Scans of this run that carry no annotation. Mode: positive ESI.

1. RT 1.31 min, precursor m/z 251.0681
# mass/charge,rel_int
81.0350,1527
95.0512,1053
129.0177,1118
134.0401,1355
137.0610,1440
162.0501,1290
204.0770,1225
205.0682,1527
215.0421,1053
251.0685,9999

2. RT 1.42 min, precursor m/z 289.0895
# mass/charge,rel_int
202.0860,1111
229.0860,3313
230.1170,1887
236.0870,914
251.0698,1159
267.0046,920
271.0818,627
272.0840,675
272.1277,760
289.0913,9999

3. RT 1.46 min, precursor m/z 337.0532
# mass/charge,rel_int
119.0517,382
147.0438,926
156.1397,1081
157.0844,324
175.0853,328
176.0713,2463
177.1459,374
335.1193,355
335.1545,482
337.0538,9999

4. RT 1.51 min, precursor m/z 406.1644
# mass/charge,rel_int
145.0289,1763
160.0745,1009
162.0220,1170
162.0549,9999
174.0954,1466
177.0554,6293
233.0288,1639
259.1119,7372
331.1329,1143
406.1648,3159

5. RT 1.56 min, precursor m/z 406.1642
# mass/charge,rel_int
156.0863,1147
157.0692,719
162.0222,1523
162.0550,4172
174.0942,1836
177.0535,1733
259.1115,9999
260.1115,1147
331.1303,830
406.1646,3625

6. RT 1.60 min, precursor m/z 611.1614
# mass/charge,rel_int
177.0554,6537
229.0857,5371
311.0504,4460
341.0674,9071
353.0678,4670
371.0745,4978
425.0805,4909
473.1062,9228
593.1509,9999
611.1568,9174

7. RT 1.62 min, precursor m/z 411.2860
# mass/charge,rel_int
162.0553,9999
163.0588,1128
170.1178,637
177.0547,3110
187.1450,3198
199.0363,1166
233.0274,1728
409.0746,2859
409.1630,1117
411.2861,2191

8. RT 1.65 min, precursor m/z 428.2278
# mass/charge,rel_int
128.0702,4953
142.0865,2326
150.0777,1669
177.0559,1476
188.0925,9999
189.0959,1157
268.1943,648
295.1186,1177
410.2192,1774
428.2297,8149

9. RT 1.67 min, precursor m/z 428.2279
# mass/charge,rel_int
124.0747,652
128.0702,3698
142.0859,1993
150.0768,2863
167.0715,652
188.0921,9999
189.0944,660
295.1149,1704
410.2173,1099
428.2274,6059

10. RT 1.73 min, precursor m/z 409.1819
# mass/charge,rel_int
162.0555,9999
163.0582,1301
174.0549,2231
186.0536,776
186.1115,732
228.1025,4675
229.1052,899
246.1128,3886
247.1170,611
409.1820,6039

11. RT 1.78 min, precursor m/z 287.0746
# mass/charge,rel_int
130.0507,194
138.0930,206
186.1130,275
207.0642,212
210.0991,185
229.0866,1428
230.0834,233
241.1647,370
285.1871,299
287.0753,9999

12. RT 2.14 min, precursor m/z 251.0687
# mass/charge,rel_int
81.0688,860
85.0259,804
145.0698,763
174.9687,901
187.0943,777
215.1104,915
216.1111,818
233.1223,929
234.1215,860
251.0669,9999

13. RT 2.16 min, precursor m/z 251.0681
# mass/charge,rel_int
85.0271,1175
97.0262,1218
119.0846,1965
153.0711,940
206.0819,1196
206.1602,1004
231.0820,918
234.0822,1111
249.1119,1346
251.0686,9999

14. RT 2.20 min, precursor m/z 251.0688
# mass/charge,rel_int
97.0270,1339
129.0658,1101
143.0913,862
166.0851,1064
175.0790,844
187.0943,917
205.0111,881
217.0086,881
249.1117,1009
251.0704,9999

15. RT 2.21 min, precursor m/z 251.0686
# mass/charge,rel_int
86.0305,1019
112.1115,2080
149.1002,1019
161.0609,1146
181.1023,998
185.0671,1104
187.0261,1252
207.0862,1210
244.7863,1083
251.0698,9999

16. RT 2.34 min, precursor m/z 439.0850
# mass/charge,rel_int
162.0551,726
170.1549,832
188.1635,1041
227.0525,328
271.0429,379
289.0513,536
353.0873,507
395.0921,556
437.1441,713
439.0859,9999

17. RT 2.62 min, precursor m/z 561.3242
# mass/charge,rel_int
177.0558,934
203.0533,355
207.0664,962
283.0596,497
313.0717,438
373.1820,914
381.2617,974
397.0907,321
559.3102,3464
561.3254,9999

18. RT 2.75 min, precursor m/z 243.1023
# mass/charge,rel_int
128.0619,663
131.0495,2107
159.0433,1067
187.0409,1940
189.0548,3879
190.0637,829
201.0571,1730
202.0600,749
203.0731,1013
243.1030,9999

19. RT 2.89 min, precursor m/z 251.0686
# mass/charge,rel_int
86.0350,1007
137.0517,887
151.1195,959
166.0858,2254
181.1103,1031
195.0634,983
200.0634,1271
230.0842,935
233.1682,911
251.0669,9999

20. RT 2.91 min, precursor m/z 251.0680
# mass/charge,rel_int
85.0266,786
144.0565,829
161.0402,895
175.0410,1070
182.1173,1616
204.1380,829
217.1552,1244
220.0984,808
238.0732,1070
251.0694,9999

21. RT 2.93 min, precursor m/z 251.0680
# mass/charge,rel_int
81.0339,468
107.0474,529
113.9632,483
137.0578,498
155.0711,634
159.1135,559
175.1102,468
189.1271,695
209.0780,649
251.0684,9999

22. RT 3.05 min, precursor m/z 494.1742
# mass/charge,rel_int
145.0273,2009
177.0556,9999
178.0583,2035
211.1689,1616
251.0690,1387
265.0855,3503
317.0925,3112
332.1118,7953
333.1137,1542
494.1707,2235

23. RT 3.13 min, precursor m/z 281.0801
# mass/charge,rel_int
83.0470,3381
93.0702,2990
120.0823,3235
127.0397,3725
189.1629,2844
219.1804,3088
234.1152,4167
239.0815,2597
277.0806,2402
281.0820,9999

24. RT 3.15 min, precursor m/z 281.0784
# mass/charge,rel_int
133.1014,2420
183.1031,1781
193.1021,1918
200.1241,2192
205.0794,1963
206.0420,1826
232.0682,1689
234.1121,1872
245.1057,1963
281.0802,9999

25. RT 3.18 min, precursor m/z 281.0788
# mass/charge,rel_int
105.0285,1835
106.0373,3484
111.0122,1835
121.0280,7900
139.0406,6518
182.9995,1835
192.1340,1910
219.0194,2472
279.0491,2472
281.0806,9999

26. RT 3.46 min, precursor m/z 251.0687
# mass/charge,rel_int
93.0681,691
107.0937,1048
123.0408,818
125.0968,776
127.0367,671
135.1150,734
166.0537,1677
188.1116,859
215.1049,839
251.0711,9999

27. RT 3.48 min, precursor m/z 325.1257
# mass/charge,rel_int
227.0727,169
239.0714,605
241.0517,244
243.0988,167
255.0658,305
271.0979,321
285.1112,446
297.1075,274
323.1453,235
325.1266,9999

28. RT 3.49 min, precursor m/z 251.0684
# mass/charge,rel_int
105.0314,717
117.0725,936
138.0628,856
145.0991,1415
173.0061,916
187.1063,1693
195.0647,1315
205.1114,757
233.1157,876
251.0675,9999

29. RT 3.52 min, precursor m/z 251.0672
# mass/charge,rel_int
107.0462,696
124.0391,561
131.0505,561
156.0913,774
163.1158,890
174.1011,696
187.1232,774
217.0725,890
249.1157,619
251.0665,9999

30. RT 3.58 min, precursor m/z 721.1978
# mass/charge,rel_int
119.0490,449
147.0438,866
175.0392,2456
177.0562,464
207.0652,9999
208.0691,1148
717.3689,671
718.3592,549

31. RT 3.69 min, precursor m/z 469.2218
# mass/charge,rel_int
201.1660,7616
203.1078,6264
203.1778,3405
221.1182,4687
229.0852,9999
243.1055,5165
244.1051,3662
269.1800,4907
355.1882,4504
469.2159,7470

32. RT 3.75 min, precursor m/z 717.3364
# mass/charge,rel_int
174.0540,1494
177.0553,792
207.0671,892
212.1385,1394
288.1345,993
646.3023,981
689.3447,1689
690.3403,1059
715.3160,876
717.3345,9999

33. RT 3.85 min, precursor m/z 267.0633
# mass/charge,rel_int
83.0857,248
107.0472,241
121.1060,305
149.1378,270
176.0335,234
187.0803,241
250.1192,248
257.0323,241
263.0073,255
267.0644,9999

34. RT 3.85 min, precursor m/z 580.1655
# mass/charge,rel_int
269.1267,682
271.0820,784
299.0788,2444
300.0847,950
316.0800,774
317.0885,2278
332.1133,9999
333.1140,2196
349.1403,1440
580.1661,4023

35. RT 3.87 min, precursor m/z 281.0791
# mass/charge,rel_int
83.0487,1470
95.0847,2081
159.0002,1959
209.0804,1551
217.9725,1837
247.0721,1428
250.9754,1837
271.1291,2204
277.0745,1877
281.0807,9999

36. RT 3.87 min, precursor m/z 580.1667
# mass/charge,rel_int
147.0462,1079
207.0679,1295
299.0765,2539
302.0644,1228
317.0935,2632
332.1118,9999
333.1151,1909
349.1424,4497
350.1455,1087
580.1689,4514

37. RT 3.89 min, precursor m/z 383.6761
# mass/charge,rel_int
304.1334,177
313.1406,453
355.1754,187
360.6777,280
361.6748,242
368.6706,554
369.6761,319
374.6724,1310
375.1733,504
383.6761,9999

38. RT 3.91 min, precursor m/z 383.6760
# mass/charge,rel_int
288.1479,97
313.1425,397
360.6713,202
361.1754,106
368.6753,258
369.1721,233
369.6765,140
374.6710,901
375.1697,406
383.6764,9999

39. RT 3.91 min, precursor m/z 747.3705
# mass/charge,rel_int
207.0650,2304
383.6747,9999
384.1776,3567
496.2151,2142
609.3017,2988
704.3748,1716
722.3807,3708
732.3690,4553
733.3710,2138
747.3724,3628

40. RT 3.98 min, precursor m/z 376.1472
# mass/charge,rel_int
99.0431,529
130.0641,912
131.0724,473
162.0558,384
170.0607,490
208.1092,312
266.0906,367
329.1076,395
360.0847,417
376.1486,9999

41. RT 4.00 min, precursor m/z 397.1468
# mass/charge,rel_int
127.0362,186
137.0607,165
147.1208,221
191.0714,137
207.0620,310
260.1249,137
275.1373,216
325.1258,1669
326.1322,221
397.1456,9999

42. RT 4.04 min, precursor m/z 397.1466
# mass/charge,rel_int
84.0834,724
107.0859,970
121.1023,1500
165.0883,1203
175.0382,1009
207.0680,1100
325.1253,1306
387.0632,763
387.0901,1345
397.1425,9999

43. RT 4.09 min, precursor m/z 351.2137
# mass/charge,rel_int
198.1488,462
244.0979,887
292.2250,519
297.8180,594
313.0842,424
332.1624,613
336.0633,641
349.1407,3027
349.1969,821
351.2146,9999

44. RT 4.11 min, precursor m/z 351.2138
# mass/charge,rel_int
119.0464,109
133.1019,189
178.1331,134
219.0138,111
234.1613,109
250.0739,109
328.8216,109
331.0461,184
349.1387,1247
351.2139,9999

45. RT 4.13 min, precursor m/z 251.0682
# mass/charge,rel_int
133.1031,644
144.0784,733
169.1015,800
195.0635,711
206.0805,956
218.0802,933
220.0902,778
229.1474,1067
243.1101,800
251.0655,9999

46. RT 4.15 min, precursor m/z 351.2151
# mass/charge,rel_int
123.1202,1140
142.0810,1184
162.0917,1382
214.0370,943
299.2836,1448
315.2310,1184
330.1176,987
349.1414,9823
349.1977,1140
351.2167,9999

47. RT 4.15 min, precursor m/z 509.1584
# mass/charge,rel_int
83.0865,735
251.0684,5302
265.0837,1932
273.2576,1057
281.0788,9999
282.0859,1280
291.2710,974
299.0929,2204
507.1733,793
507.2313,1808

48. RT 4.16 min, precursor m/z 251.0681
# mass/charge,rel_int
125.0619,1218
127.0505,1186
151.0761,1122
166.0691,1058
175.1607,1058
192.0285,1058
207.0785,1250
232.1527,1058
235.1781,1571
251.0667,9999

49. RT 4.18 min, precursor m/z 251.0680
# mass/charge,rel_int
83.0443,939
118.0429,655
147.0654,786
151.0400,764
153.0938,786
157.1203,873
167.0912,699
193.1586,895
233.2118,721
251.0677,9999

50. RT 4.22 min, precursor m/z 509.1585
# mass/charge,rel_int
251.0674,4362
265.0836,2002
269.0782,1211
280.1350,893
281.0790,9999
282.0879,2032
299.0906,3017
463.2330,1088
464.2324,1129
507.2206,7568

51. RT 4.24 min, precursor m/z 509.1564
# mass/charge,rel_int
251.0667,2331
265.0882,875
269.0790,969
281.0798,5278
282.0813,746
287.0372,1255
289.0547,672
421.2222,825
463.2270,815
507.2206,9999

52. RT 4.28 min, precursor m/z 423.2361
# mass/charge,rel_int
119.0853,411
137.0550,612
145.0625,526
219.0168,497
293.1385,478
295.1497,1099
371.0949,440
407.2527,459
408.2913,449
423.2367,9999

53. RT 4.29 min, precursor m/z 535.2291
# mass/charge,rel_int
214.1220,527
241.0967,543
259.0953,701
269.1293,9999
270.1357,1512
271.1413,792
281.0784,660
431.1811,1142
449.1906,568
535.2307,4831

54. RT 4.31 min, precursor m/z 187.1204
# mass/charge,rel_int
81.0691,1423
112.0388,1215
115.0515,2291
115.0747,1215
119.0873,1146
131.0491,3230
165.0485,1423
169.0847,1146
181.1206,1111
187.1212,9999

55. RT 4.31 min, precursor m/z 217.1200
# mass/charge,rel_int
84.0939,2517
97.0641,2653
131.9765,2653
161.0364,9999
171.1208,3334
180.1439,2653
190.0466,2856
198.1607,2449
201.1240,2517
206.0514,2856

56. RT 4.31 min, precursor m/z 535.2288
# mass/charge,rel_int
187.0796,1219
226.1087,1593
259.0934,2798
269.1295,9999
270.1301,1772
271.1708,1252
281.0803,3740
309.1655,1284
389.1144,1122
535.2357,4130

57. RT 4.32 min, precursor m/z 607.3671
# mass/charge,rel_int
111.0791,2646
147.1157,1932
301.0712,3264
303.2309,2566
305.2480,9999
323.2569,4106
349.1392,5292
383.1100,3166
449.2906,4301
467.3053,3750

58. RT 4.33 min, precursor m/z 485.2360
# mass/charge,rel_int
97.0294,768
181.0485,1334
229.0548,1036
229.0842,2658
243.1024,2447
259.0959,7206
331.0948,768
399.1991,6601
400.2016,1680
485.2367,9999

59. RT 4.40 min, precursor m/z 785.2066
# mass/charge,rel_int
207.0667,474
381.0553,1632
382.0703,426
396.0808,2225
397.0872,1418
398.0970,409
411.1053,9999
412.1090,2558
781.3934,454
782.3936,584

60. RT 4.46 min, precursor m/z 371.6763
# mass/charge,rel_int
286.0850,646
314.0767,601
317.0663,417
340.6607,588
342.0699,392
349.6616,886
359.0844,397
360.0815,954
362.6730,494
371.6770,9999

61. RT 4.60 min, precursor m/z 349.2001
# mass/charge,rel_int
125.0761,353
136.1191,331
143.0018,338
197.0488,554
215.1138,461
235.1297,432
268.1549,389
305.2080,605
347.1138,720
349.1989,9999

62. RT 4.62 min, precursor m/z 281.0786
# mass/charge,rel_int
123.1143,1428
159.0007,1312
173.0125,1506
186.9169,1351
193.0944,1776
239.0289,1274
239.0891,1351
248.1395,2008
279.1589,1853
281.0818,9999

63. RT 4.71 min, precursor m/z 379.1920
# mass/charge,rel_int
95.0107,1065
159.0092,9999
160.0137,523
161.0055,545
313.1426,1214
337.0708,405
379.1903,1321

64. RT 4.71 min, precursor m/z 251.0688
# mass/charge,rel_int
95.0481,699
123.0419,674
127.0064,699
133.0828,674
141.0277,602
157.1046,1060
201.0678,674
229.0879,1398
237.0827,1036
251.0692,9999

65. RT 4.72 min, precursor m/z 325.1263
# mass/charge,rel_int
183.0814,273
213.0532,278
239.0714,455
241.0516,510
253.0833,239
255.0627,323
271.0970,378
282.0856,336
297.1121,803
325.1255,9999

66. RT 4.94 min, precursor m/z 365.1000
# mass/charge,rel_int
107.0810,446
212.1030,391
264.1119,438
284.1297,438
286.1136,836
321.0450,507
335.0533,1069
335.1707,398
349.2440,521
365.1023,9999

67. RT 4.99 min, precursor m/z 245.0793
# mass/charge,rel_int
131.0504,269
177.0568,106
187.0410,149
189.0556,919
190.0576,245
201.0559,137
202.0570,235
211.0772,104
229.0852,133
245.0799,9999

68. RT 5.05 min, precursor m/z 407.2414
# mass/charge,rel_int
105.0575,559
183.0271,1022
191.0710,1002
208.0361,682
211.0241,2595
226.0439,2492
241.0702,9506
242.0760,549
405.1576,7494
407.2406,9999

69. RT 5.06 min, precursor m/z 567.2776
# mass/charge,rel_int
121.0611,541
149.0248,615
165.0614,571
186.1064,431
195.0690,637
271.1320,907
273.1474,446
313.0703,497
549.2703,388
567.2744,9999

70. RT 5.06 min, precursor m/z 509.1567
# mass/charge,rel_int
165.0946,914
177.0544,1018
251.0673,7543
265.0847,2350
266.0891,1462
269.0799,1318
281.0785,9999
282.0926,1214
283.0893,1044
507.2461,1214

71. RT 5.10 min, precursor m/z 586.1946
# mass/charge,rel_int
96.0442,6445
127.0403,1209
145.0506,1294
243.1683,1209
259.0969,1537
316.1133,1067
327.1618,1537
338.1404,1394
340.1181,1565
586.1930,9999

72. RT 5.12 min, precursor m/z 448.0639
# mass/charge,rel_int
136.0197,444
165.9783,1014
194.0095,9999
195.0109,1010
255.0625,411
281.0776,5805
282.0817,634
283.0712,415
448.0667,4458

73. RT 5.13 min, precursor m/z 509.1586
# mass/charge,rel_int
102.0702,538
183.0736,538
251.0706,3774
265.0862,2514
266.0837,918
269.0801,1011
281.0774,9999
282.0833,1651
299.0882,4221
506.3463,547

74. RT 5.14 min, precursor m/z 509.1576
# mass/charge,rel_int
161.1300,844
251.0690,8910
252.0696,1333
265.0812,2420
269.0816,1007
279.1549,773
281.0794,9999
282.0810,2054
299.0929,1892
406.2012,773

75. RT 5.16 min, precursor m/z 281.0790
# mass/charge,rel_int
128.9494,684
135.1197,622
137.1104,606
159.0425,700
184.0893,591
209.0141,560
219.1079,591
236.9530,529
240.1074,622
281.0818,9999

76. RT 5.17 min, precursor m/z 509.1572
# mass/charge,rel_int
121.1012,893
229.0811,884
251.0685,3713
265.0818,2492
269.0791,1618
281.0796,9999
282.0842,1568
289.0844,1092
299.0964,1986
300.0911,1350

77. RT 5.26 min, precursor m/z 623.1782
# mass/charge,rel_int
335.0530,1266
365.0966,7372
366.1021,2607
397.0886,3125
401.0701,5258
402.0766,1460
409.0832,1858
416.0974,1728
425.1176,1304
623.1750,9999

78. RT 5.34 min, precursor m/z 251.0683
# mass/charge,rel_int
147.1146,160
199.1524,99
213.0544,199
215.0477,119
216.0975,119
220.8060,124
228.0999,111
240.0965,109
249.0789,128
251.0688,9999

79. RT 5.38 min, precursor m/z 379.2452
# mass/charge,rel_int
165.0719,374
229.0876,386
248.0582,734
257.0647,965
266.0694,1998
275.0754,1196
303.0540,685
313.1376,817
371.1031,3322
379.2458,9999

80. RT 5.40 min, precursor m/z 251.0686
# mass/charge,rel_int
113.9632,119
120.0433,124
125.0564,124
165.0815,128
189.0218,128
201.1110,124
230.0943,138
235.0233,248
247.0877,165
251.0683,9999

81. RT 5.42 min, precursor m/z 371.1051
# mass/charge,rel_int
197.0119,3424
214.0600,3981
229.0884,9999
266.0682,6802
312.0988,4905
343.0803,5229
345.0565,7313
347.0223,3981
362.1035,3935
363.1166,6153

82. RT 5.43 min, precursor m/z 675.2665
# mass/charge,rel_int
496.1754,1348
497.1795,3005
524.1683,2126
556.1924,1549
629.2219,9999
630.2282,4709
631.2209,3232
647.2321,2358
648.2341,1354
675.2654,6347

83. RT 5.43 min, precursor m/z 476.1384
# mass/charge,rel_int
229.0855,3112
245.1166,512
251.0683,9999
252.0725,798
257.0641,547
266.0710,608
269.0790,2131
371.1042,2502
380.1080,705

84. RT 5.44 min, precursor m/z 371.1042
# mass/charge,rel_int
123.0787,7750
228.0706,4574
229.0817,6899
244.0603,8680
266.0678,6200
274.0764,5115
322.0550,5659
331.0569,4650
343.0815,5659
344.0887,9999

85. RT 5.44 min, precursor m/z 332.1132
# mass/charge,rel_int
229.0913,732
270.0734,765
284.0530,1142
288.0844,2069
299.0764,2983
302.0672,1359
309.0719,821
317.0891,948
330.1762,621
332.1148,9999

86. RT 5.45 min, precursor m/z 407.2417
# mass/charge,rel_int
243.1136,379
286.1062,407
317.0322,428
329.0939,344
349.1629,442
367.1163,884
375.0720,625
405.1214,1557
405.2287,842
407.2391,9999

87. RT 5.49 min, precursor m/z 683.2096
# mass/charge,rel_int
425.0846,2683
440.1099,1246
455.1296,9999
456.1367,3034
457.1457,480
681.3348,412

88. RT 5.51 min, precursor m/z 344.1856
# mass/charge,rel_int
81.0309,1191
125.0576,1232
188.0723,2522
242.1180,9999
243.1212,1017
243.1717,1761
260.1353,1373
311.1371,926
313.0717,1538
344.1881,5815

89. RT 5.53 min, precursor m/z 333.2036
# mass/charge,rel_int
104.0303,494
177.0456,539
241.1500,1167
242.0865,741
256.0561,831
271.0822,550
316.0766,572
317.0947,785
331.1852,1257
333.2048,9999

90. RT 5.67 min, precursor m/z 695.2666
# mass/charge,rel_int
323.1464,9999
324.1500,1704
365.0628,1867
380.0868,857
395.1101,6401
396.1117,1688

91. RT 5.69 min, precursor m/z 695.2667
# mass/charge,rel_int
323.1472,9999
324.1497,1733
365.0626,1307
380.0850,669
395.1101,6176
396.1134,1760

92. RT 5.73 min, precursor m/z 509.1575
# mass/charge,rel_int
227.0689,539
251.0685,6987
269.0757,835
270.0847,665
281.0788,9999
282.0830,1645
283.0898,644
296.0819,494
299.0891,2419
401.1163,721

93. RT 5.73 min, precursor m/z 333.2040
# mass/charge,rel_int
93.0724,885
135.1061,721
181.1241,738
226.0584,901
227.0700,984
229.0812,820
233.0221,705
259.0950,1935
331.2027,853
333.2016,9999

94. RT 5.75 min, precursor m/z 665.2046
# mass/charge,rel_int
305.0844,2490
373.1274,3411
403.1795,2509
411.1060,9724
412.1029,2844
416.1244,9474
425.1227,3334
441.1216,2745
536.1562,9999
536.6611,5313

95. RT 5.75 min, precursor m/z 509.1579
# mass/charge,rel_int
251.0675,4096
259.0922,594
269.0805,585
281.0793,9999
282.0846,1748
299.0881,1429

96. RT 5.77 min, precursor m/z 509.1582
# mass/charge,rel_int
147.0443,538
251.0683,6679
252.0706,659
259.0949,513
269.0862,1121
281.0789,9999
282.0812,1837
299.0899,1780
300.0973,576

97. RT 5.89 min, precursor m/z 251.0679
# mass/charge,rel_int
87.0456,591
107.0883,545
109.1024,1152
159.0310,651
166.0888,545
195.0662,1803
233.2075,561
238.0488,591
249.1878,1772
251.0700,9999

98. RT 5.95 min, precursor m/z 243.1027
# mass/charge,rel_int
131.0493,4650
159.0429,1009
173.0609,1708
175.0386,703
177.0541,607
187.0424,1537
188.0423,732
189.0556,6064
201.0565,2700
243.1042,9999

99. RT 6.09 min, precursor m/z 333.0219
# mass/charge,rel_int
95.0138,897
95.0867,793
135.1147,1483
270.0586,828
303.0494,845
308.0430,3171
309.0706,914
311.0671,1138
331.1874,1517
333.0253,9999

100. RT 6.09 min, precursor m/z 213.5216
# mass/charge,rel_int
81.9604,2812
111.1155,1293
125.9848,3232
132.0370,1330
141.0145,9999
142.0169,1863
152.0291,1483
170.0393,1940
211.0169,7035
212.0121,1330

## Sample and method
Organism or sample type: Citrus sinensis
Acquired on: maXis 4G
Preparation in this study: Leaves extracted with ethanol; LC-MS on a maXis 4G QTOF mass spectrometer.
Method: maXis 4G LC-MS
Material: leaf
Extract: ethanol
Dataset: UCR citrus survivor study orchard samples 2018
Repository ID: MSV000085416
